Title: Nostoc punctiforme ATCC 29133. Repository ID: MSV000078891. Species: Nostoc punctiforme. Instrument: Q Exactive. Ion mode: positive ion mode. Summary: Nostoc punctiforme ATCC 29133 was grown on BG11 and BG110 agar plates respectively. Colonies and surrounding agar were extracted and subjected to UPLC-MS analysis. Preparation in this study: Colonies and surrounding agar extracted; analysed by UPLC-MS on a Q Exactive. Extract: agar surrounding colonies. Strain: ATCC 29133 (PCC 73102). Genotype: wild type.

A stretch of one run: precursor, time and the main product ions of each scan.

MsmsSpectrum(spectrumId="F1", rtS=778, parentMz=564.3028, mz=[270.0664, 311.2566, 312.2596, 313.2702, 424.1823, 425.1911, 425.6925, 426.1949, 437.1916, 437.6920, 438.1981, 438.7015, 471.8149, 489.8224], i=[12, 29, 8, 9, 6, 100, 44, 11, 45, 23, 32, 16, 8, 6])

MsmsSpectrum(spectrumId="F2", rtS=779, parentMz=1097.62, mz=[86.0968, 92.0464, 182.9817, 530.8514, 819.3920, 1014.6921, 1097.6201], i=[8, 17, 4, 5, 7, 5, 100])

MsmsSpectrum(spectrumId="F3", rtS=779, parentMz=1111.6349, mz=[86.0971, 178.9885, 212.0344, 306.0805, 833.4041, 861.6966, 1111.6345], i=[6, 4, 3, 4, 19, 4, 100])

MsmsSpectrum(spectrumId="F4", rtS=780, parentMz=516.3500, mz=[107.9667, 133.0860, 226.9503, 271.9040, 289.9133, 353.1245, 402.8456, 428.8387, 429.8404, 430.8350, 446.8480, 451.8570, 452.8204, 469.8657], i=[100, 3, 3, 6, 3, 6, 9, 21, 3, 6, 10, 3, 10, 3])

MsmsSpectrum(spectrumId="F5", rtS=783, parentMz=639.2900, mz=[86.0965, 89.0599, 90.9771, 107.9670, 155.0098, 288.9201, 311.2553, 313.2723, 314.2765, 350.8920, 386.8869, 418.8785, 548.4111, 615.8402], i=[3, 5, 3, 20, 12, 6, 3, 100, 17, 5, 4, 4, 3, 4])

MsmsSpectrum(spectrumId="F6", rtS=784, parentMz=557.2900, mz=[107.9668, 263.0590, 337.1585, 418.1835, 418.6854, 419.1849, 430.1833, 430.6838, 431.1909, 431.6922, 476.2678, 477.2783, 516.3547, 517.3594], i=[11, 9, 13, 100, 34, 11, 36, 12, 44, 15, 10, 13, 56, 16])

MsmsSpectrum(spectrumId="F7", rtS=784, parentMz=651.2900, mz=[83.0855, 86.0967, 89.0599, 92.0393, 107.9667, 133.0860, 155.0096, 173.0206, 184.0725, 211.0370, 325.2723, 326.2746, 336.1266, 410.1113], i=[3, 10, 4, 5, 13, 4, 5, 3, 26, 3, 100, 19, 3, 3])

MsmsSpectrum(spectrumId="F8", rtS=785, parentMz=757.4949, mz=[86.0967, 105.8593, 107.9669, 117.1196, 120.0812, 195.0020, 313.2938, 418.7589, 563.5000, 591.7581, 642.2589], i=[12, 3, 5, 3, 3, 100, 4, 3, 7, 3, 6])

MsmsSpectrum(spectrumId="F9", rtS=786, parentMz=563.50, mz=[107.9668, 270.0664, 307.0846, 311.2564, 312.2602, 365.1700, 404.8504, 425.1910, 425.6925, 426.1945, 437.1913, 437.6927, 438.1974, 471.8172], i=[11, 14, 12, 39, 10, 12, 7, 100, 25, 7, 47, 15, 27, 8])

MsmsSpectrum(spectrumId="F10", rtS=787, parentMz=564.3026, mz=[270.0659, 307.0835, 311.2561, 312.2617, 313.2719, 365.1696, 425.1908, 425.6928, 426.1933, 437.1907, 437.6922, 438.1976, 438.7004, 471.8157], i=[13, 5, 25, 7, 7, 6, 100, 46, 10, 41, 17, 34, 12, 7])

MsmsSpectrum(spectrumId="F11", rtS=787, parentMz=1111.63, mz=[88.9649, 92.0464, 144.0782, 189.1398, 190.8603, 833.4112, 1076.9073, 1111.6348], i=[3, 6, 3, 3, 3, 15, 4, 100])

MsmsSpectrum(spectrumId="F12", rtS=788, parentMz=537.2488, mz=[92.0393, 104.1069, 107.9668, 167.0546, 184.0724, 282.9035, 299.0610, 300.0608, 300.9164, 301.0591, 415.0366, 497.3487, 518.3541, 537.2496], i=[9, 24, 19, 9, 51, 7, 19, 8, 5, 3, 6, 3, 3, 100])

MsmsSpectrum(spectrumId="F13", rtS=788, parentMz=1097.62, mz=[92.0461, 131.1628, 301.2336, 485.4731, 735.2197, 1097.6191], i=[10, 3, 3, 4, 4, 100])

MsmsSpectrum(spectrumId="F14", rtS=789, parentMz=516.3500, mz=[107.9668, 271.9040, 289.9130, 305.9135, 353.1260, 356.9106, 402.8451, 428.8378, 429.8376, 430.8364, 446.8492, 448.8490, 451.8568, 452.8231], i=[100, 5, 6, 4, 6, 3, 6, 18, 6, 5, 16, 5, 5, 7])

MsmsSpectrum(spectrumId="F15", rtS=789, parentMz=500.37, mz=[80.9479, 92.0462, 107.9667, 214.9167, 232.9272, 250.9373, 255.9431, 267.9285, 273.9528, 370.8756, 370.9933, 390.8521, 453.3578, 500.3703], i=[4, 5, 100, 9, 52, 45, 13, 3, 9, 5, 4, 4, 4, 8])

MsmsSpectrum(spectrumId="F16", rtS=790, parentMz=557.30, mz=[107.9667, 263.0583, 337.1579, 358.1635, 418.1834, 418.6847, 430.1833, 430.6857, 431.1910, 431.6936, 476.2694, 477.2770, 516.3547, 517.3568], i=[12, 9, 16, 12, 100, 42, 39, 19, 45, 19, 10, 16, 65, 21])

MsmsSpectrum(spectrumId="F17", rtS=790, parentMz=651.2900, mz=[86.0965, 89.0597, 107.9667, 120.0805, 155.0094, 184.0731, 229.0450, 291.0018, 325.2722, 325.3108, 326.2750, 437.3925, 495.4030, 593.3676], i=[5, 4, 10, 4, 11, 20, 3, 4, 100, 4, 20, 4, 3, 3])

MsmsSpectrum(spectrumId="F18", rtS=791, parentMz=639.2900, mz=[86.0966, 92.0076, 107.9667, 155.0096, 184.0724, 288.9210, 311.2572, 313.2718, 314.2750, 350.8922, 386.8850, 509.6891, 593.7969, 613.5833], i=[5, 3, 22, 6, 11, 6, 6, 100, 31, 12, 5, 3, 3, 3])

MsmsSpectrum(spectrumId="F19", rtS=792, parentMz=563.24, mz=[107.9669, 270.0664, 307.0844, 311.2564, 312.2599, 344.1636, 365.1723, 404.8493, 424.1825, 425.1911, 425.6927, 437.1909, 437.6927, 438.1985], i=[15, 19, 10, 43, 11, 12, 14, 10, 10, 100, 30, 73, 29, 15])

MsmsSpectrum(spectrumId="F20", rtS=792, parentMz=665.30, mz=[107.9667, 133.0851, 155.0100, 184.0727, 339.2878, 340.2901, 488.8043, 505.7895, 550.7691, 551.7947, 646.8073, 647.8031, 648.7993, 663.4584], i=[26, 5, 5, 31, 100, 19, 5, 6, 4, 7, 7, 11, 5, 5])

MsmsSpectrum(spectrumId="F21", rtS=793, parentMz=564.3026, mz=[270.0661, 307.0857, 311.2569, 312.2595, 313.2735, 365.1720, 425.1913, 425.6931, 426.1955, 437.1909, 437.6931, 438.1979, 438.7000, 471.8199], i=[13, 6, 27, 6, 5, 5, 100, 45, 10, 47, 25, 37, 12, 6])

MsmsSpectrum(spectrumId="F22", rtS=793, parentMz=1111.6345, mz=[78.0540, 81.9132, 120.0802, 123.0698, 146.9818, 323.2964, 443.8548, 833.4020, 834.4055, 1089.5104, 1111.6345], i=[3, 2, 3, 2, 2, 3, 3, 14, 4, 3, 100])

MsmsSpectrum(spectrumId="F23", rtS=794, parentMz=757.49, mz=[86.0971, 92.0461, 107.9669, 118.9337, 120.0804, 156.9565, 195.0021, 196.0069, 240.8511, 416.3702, 563.4983, 619.4756], i=[4, 6, 11, 2, 3, 2, 100, 3, 3, 3, 11, 3])

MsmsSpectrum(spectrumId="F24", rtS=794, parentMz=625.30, mz=[89.0598, 107.9671, 107.9735, 120.0803, 121.1441, 133.0860, 189.1400, 513.8848, 531.3375, 623.3680, 623.7117, 625.3006], i=[15, 29, 5, 15, 4, 4, 4, 4, 4, 18, 4, 100])

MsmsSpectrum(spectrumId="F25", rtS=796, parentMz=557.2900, mz=[107.9667, 337.1563, 350.1653, 418.1833, 418.6849, 419.1870, 430.1834, 430.6857, 431.1902, 431.6934, 476.2691, 477.2748, 516.3549, 517.3578], i=[9, 19, 8, 100, 40, 10, 34, 16, 47, 18, 11, 14, 59, 19])

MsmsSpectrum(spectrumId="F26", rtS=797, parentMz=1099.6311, mz=[86.0963, 251.0974, 620.3261, 733.7444, 819.3968, 820.3949, 1097.6161, 1099.6321], i=[2, 3, 3, 3, 11, 3, 39, 100])

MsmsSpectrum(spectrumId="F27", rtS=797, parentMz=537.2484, mz=[92.0391, 104.1069, 107.9667, 167.0545, 184.0728, 185.0762, 282.9033, 299.0599, 300.0607, 300.9142, 302.9290, 421.8404, 497.3507, 537.2499], i=[8, 35, 19, 7, 66, 4, 13, 27, 8, 7, 4, 8, 4, 100])

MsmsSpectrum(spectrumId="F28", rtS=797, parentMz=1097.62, mz=[158.0289, 206.0999, 242.8640, 590.5289, 634.5165, 757.6726, 819.3889, 843.4102, 1097.6189], i=[3, 3, 2, 3, 3, 3, 4, 3, 100])

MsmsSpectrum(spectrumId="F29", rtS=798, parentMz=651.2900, mz=[86.0967, 89.0598, 92.0392, 107.9666, 133.0860, 155.0096, 174.1779, 184.0723, 185.0761, 247.0554, 325.2720, 326.2741, 437.3953, 495.3981], i=[4, 8, 4, 11, 3, 12, 3, 24, 2, 3, 100, 22, 5, 3])

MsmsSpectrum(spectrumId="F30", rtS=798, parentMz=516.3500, mz=[107.9668, 289.9148, 305.9117, 338.9004, 353.1263, 356.9104, 389.0538, 402.8455, 407.0638, 428.8384, 429.8408, 446.8476, 452.8206, 469.0348], i=[100, 2, 5, 3, 2, 7, 3, 7, 8, 14, 5, 11, 5, 6])
